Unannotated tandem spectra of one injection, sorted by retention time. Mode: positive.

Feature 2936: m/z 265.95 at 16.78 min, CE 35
# high (above 30% of base peak)
249.08
# mid (10-30%)
248.31 180.09
# low (below 10%)
163.12

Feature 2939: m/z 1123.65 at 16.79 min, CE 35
# high (above 30% of base peak)
1065.61 1066.59
# mid (10-30%)
1105.68 1067.58 1106.67
# low (below 10%)
1107.73 994.59 995.65

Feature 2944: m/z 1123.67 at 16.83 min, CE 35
# high (above 30% of base peak)
1065.65 1066.65
# mid (10-30%)
1105.68 1067.66 1106.69
# low (below 10%)
994.58 1107.75 995.63

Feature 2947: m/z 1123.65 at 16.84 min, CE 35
# high (above 30% of base peak)
1065.64 1066.65
# mid (10-30%)
1105.69 1067.66 1106.66 994.57
# low (below 10%)
1107.67 1037.62 995.58

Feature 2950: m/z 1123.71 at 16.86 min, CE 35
# high (above 30% of base peak)
1065.61 1066.60
# mid (10-30%)
1105.64 1067.62 1106.69
# low (below 10%)
994.55 1107.77 995.55

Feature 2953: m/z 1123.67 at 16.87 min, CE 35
# high (above 30% of base peak)
1065.61 1066.61
# mid (10-30%)
1105.67 1067.63 1106.69
# low (below 10%)
994.59 1107.69 995.58

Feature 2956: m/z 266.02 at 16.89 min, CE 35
# high (above 30% of base peak)
249.08

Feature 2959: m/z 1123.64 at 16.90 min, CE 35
# high (above 30% of base peak)
1065.66 1066.63
# mid (10-30%)
1105.67 1067.63 1106.62
# low (below 10%)
994.65 1107.72 995.65 1037.67

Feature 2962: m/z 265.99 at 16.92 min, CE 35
# high (above 30% of base peak)
248.99
# low (below 10%)
180.07

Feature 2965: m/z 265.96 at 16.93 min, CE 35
# high (above 30% of base peak)
249.10
# mid (10-30%)
248.46
# low (below 10%)
180.14

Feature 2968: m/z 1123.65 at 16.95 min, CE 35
# high (above 30% of base peak)
1065.64 1066.62
# mid (10-30%)
1105.68 1067.72 1106.64
# low (below 10%)
994.64 1107.74 1095.62

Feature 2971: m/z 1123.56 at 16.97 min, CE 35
# high (above 30% of base peak)
1065.59 1066.62
# mid (10-30%)
1105.62 1067.59 1106.70
# low (below 10%)
994.57

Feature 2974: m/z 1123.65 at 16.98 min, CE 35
# high (above 30% of base peak)
1065.62 1066.59
# mid (10-30%)
1105.62 1106.64 1067.65
# low (below 10%)
994.66 1037.52 995.65

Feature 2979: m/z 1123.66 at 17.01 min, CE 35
# high (above 30% of base peak)
1065.68 1066.64
# mid (10-30%)
1105.66 1067.67 1106.69
# low (below 10%)
994.51 1107.67 995.56

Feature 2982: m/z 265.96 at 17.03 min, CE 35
# high (above 30% of base peak)
249.03

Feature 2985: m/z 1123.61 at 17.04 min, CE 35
# high (above 30% of base peak)
1065.60 1066.62
# mid (10-30%)
1105.69 1067.60 1106.60
# low (below 10%)
994.61 995.61 1095.62 1107.74

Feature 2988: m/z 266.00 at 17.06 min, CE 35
# high (above 30% of base peak)
249.18
# mid (10-30%)
248.47
# low (below 10%)
180.08

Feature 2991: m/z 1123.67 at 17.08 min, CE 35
# high (above 30% of base peak)
1065.64 1066.65
# mid (10-30%)
1105.67 1067.59 1106.69
# low (below 10%)
994.59 1037.77 1107.76 995.52

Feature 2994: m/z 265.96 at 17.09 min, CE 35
# high (above 30% of base peak)
249.12

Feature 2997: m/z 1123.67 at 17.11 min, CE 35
# high (above 30% of base peak)
1065.57 1066.60
# mid (10-30%)
1105.61 1067.68 1106.65
# low (below 10%)
994.57 1107.60 995.55 1095.71

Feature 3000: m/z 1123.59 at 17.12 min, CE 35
# high (above 30% of base peak)
1065.60 1066.59
# mid (10-30%)
1105.64 1067.68 1106.64
# low (below 10%)
994.57 1107.70

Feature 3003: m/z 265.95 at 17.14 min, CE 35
# high (above 30% of base peak)
249.07

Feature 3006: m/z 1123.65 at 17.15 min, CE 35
# high (above 30% of base peak)
1065.69 1066.67
# mid (10-30%)
1105.69 1067.68 1106.71
# low (below 10%)
994.63 1107.65 995.60

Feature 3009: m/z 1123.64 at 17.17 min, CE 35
# high (above 30% of base peak)
1065.64 1066.64
# mid (10-30%)
1105.63 1067.75 1106.65
# low (below 10%)
994.52 1107.72 995.59

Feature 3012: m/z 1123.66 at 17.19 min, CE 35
# high (above 30% of base peak)
1065.63 1066.63
# mid (10-30%)
1067.78 1105.67 1106.67
# low (below 10%)
994.56 1107.71 995.59

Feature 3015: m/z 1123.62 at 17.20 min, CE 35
# high (above 30% of base peak)
1065.55 1066.59
# mid (10-30%)
1105.66 1067.73 1106.67
# low (below 10%)
994.65 1107.62 995.56

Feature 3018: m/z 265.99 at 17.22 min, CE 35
# high (above 30% of base peak)
249.03

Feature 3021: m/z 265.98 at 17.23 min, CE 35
# high (above 30% of base peak)
249.14

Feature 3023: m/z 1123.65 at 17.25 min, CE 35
# high (above 30% of base peak)
1065.57 1066.60
# mid (10-30%)
1105.58 1067.70 1106.62
# low (below 10%)
994.56 995.56 1107.79

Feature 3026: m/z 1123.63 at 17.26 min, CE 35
# high (above 30% of base peak)
1065.60 1066.68
# mid (10-30%)
1105.63 1067.74 1106.67
# low (below 10%)
994.58 1107.67 995.57

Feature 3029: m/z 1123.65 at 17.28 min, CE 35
# high (above 30% of base peak)
1065.60 1066.62
# mid (10-30%)
1105.63 1067.63 1106.68
# low (below 10%)
994.58 1107.77 995.54

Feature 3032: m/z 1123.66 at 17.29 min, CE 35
# high (above 30% of base peak)
1065.64 1066.63
# mid (10-30%)
1105.63 1067.62 1106.65
# low (below 10%)
994.55 1107.64 995.53 1037.71 1095.60

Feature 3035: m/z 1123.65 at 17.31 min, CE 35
# high (above 30% of base peak)
1065.63 1066.66
# mid (10-30%)
1105.66 1067.64 1106.68
# low (below 10%)
994.56 1107.68

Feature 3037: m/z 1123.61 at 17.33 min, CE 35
# high (above 30% of base peak)
1065.62 1066.61
# mid (10-30%)
1105.65 1067.72 1106.66
# low (below 10%)
994.61 1107.67 1037.69

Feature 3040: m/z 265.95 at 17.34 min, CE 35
# high (above 30% of base peak)
249.06

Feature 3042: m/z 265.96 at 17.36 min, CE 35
# high (above 30% of base peak)
249.02

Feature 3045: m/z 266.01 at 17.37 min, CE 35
# high (above 30% of base peak)
249.03

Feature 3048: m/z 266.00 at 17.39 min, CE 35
# high (above 30% of base peak)
249.06

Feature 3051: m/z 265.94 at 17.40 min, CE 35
# high (above 30% of base peak)
249.06

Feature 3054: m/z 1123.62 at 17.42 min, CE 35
# high (above 30% of base peak)
1065.63 1066.63
# mid (10-30%)
1105.66 1067.74 1106.66
# low (below 10%)
994.59 1107.73 995.62

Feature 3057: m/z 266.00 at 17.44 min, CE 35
# high (above 30% of base peak)
249.05

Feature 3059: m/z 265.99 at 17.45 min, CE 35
# high (above 30% of base peak)
249.11

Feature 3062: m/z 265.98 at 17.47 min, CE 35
# high (above 30% of base peak)
249.03

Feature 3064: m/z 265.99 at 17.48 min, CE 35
# high (above 30% of base peak)
249.12

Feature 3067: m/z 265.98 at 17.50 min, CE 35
# high (above 30% of base peak)
249.06

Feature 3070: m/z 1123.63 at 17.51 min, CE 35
# high (above 30% of base peak)
1065.59 1066.59
# mid (10-30%)
1105.61 1067.61 1106.64
# low (below 10%)
1107.69 994.56 995.48

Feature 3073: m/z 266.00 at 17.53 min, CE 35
# high (above 30% of base peak)
249.07

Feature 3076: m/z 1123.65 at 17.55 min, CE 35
# high (above 30% of base peak)
1065.65 1066.64
# mid (10-30%)
1105.67 1067.63 1106.67
# low (below 10%)
994.54 1107.74 995.56 1095.64

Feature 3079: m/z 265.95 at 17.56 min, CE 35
# high (above 30% of base peak)
249.10

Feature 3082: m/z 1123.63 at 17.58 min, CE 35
# high (above 30% of base peak)
1065.61 1066.60
# mid (10-30%)
1105.60 1067.69 1106.63
# low (below 10%)
994.63 1107.59 995.58

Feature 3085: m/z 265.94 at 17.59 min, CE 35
# high (above 30% of base peak)
249.03

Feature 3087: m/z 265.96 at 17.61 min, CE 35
# high (above 30% of base peak)
249.06

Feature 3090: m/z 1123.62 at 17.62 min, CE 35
# high (above 30% of base peak)
1065.64 1066.65
# mid (10-30%)
1105.65 1067.71 1106.66
# low (below 10%)
994.58 1095.71 995.62 1107.70

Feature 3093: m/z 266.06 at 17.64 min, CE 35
# high (above 30% of base peak)
249.05

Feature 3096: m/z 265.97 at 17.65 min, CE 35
# high (above 30% of base peak)
249.09

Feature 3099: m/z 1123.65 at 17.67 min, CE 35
# high (above 30% of base peak)
1065.57 1066.64
# mid (10-30%)
1105.63 1067.64 1106.67
# low (below 10%)
994.49 1107.64 995.54

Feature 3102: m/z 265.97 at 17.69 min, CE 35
# high (above 30% of base peak)
249.03

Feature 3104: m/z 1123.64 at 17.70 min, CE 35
# high (above 30% of base peak)
1065.67 1066.61
# mid (10-30%)
1105.66 1067.74 1106.66
# low (below 10%)
994.54 1107.75 1095.75 995.63 1037.58

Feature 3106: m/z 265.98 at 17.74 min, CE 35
# high (above 30% of base peak)
249.05

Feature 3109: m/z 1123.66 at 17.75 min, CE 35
# high (above 30% of base peak)
1065.57 1066.61
# mid (10-30%)
1105.61 1067.60 1106.62
# low (below 10%)
994.59 1107.63

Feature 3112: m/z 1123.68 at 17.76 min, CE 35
# high (above 30% of base peak)
1065.62 1066.61
# mid (10-30%)
1105.65 1067.72 1106.65
# low (below 10%)
994.62 1107.74 995.61

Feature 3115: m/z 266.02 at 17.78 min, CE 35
# high (above 30% of base peak)
249.10

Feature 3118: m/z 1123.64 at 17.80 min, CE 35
# high (above 30% of base peak)
1065.63 1066.68
# mid (10-30%)
1105.68 1067.71 1106.71
# low (below 10%)
994.55 995.62 1107.76

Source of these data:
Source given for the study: Lotus japonicus
Acquired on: LTQ-FT (Thermo Fisher Scientific)
This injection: tissue: stem; ecotype: MG-20; organism: Lotus japonicus
Project: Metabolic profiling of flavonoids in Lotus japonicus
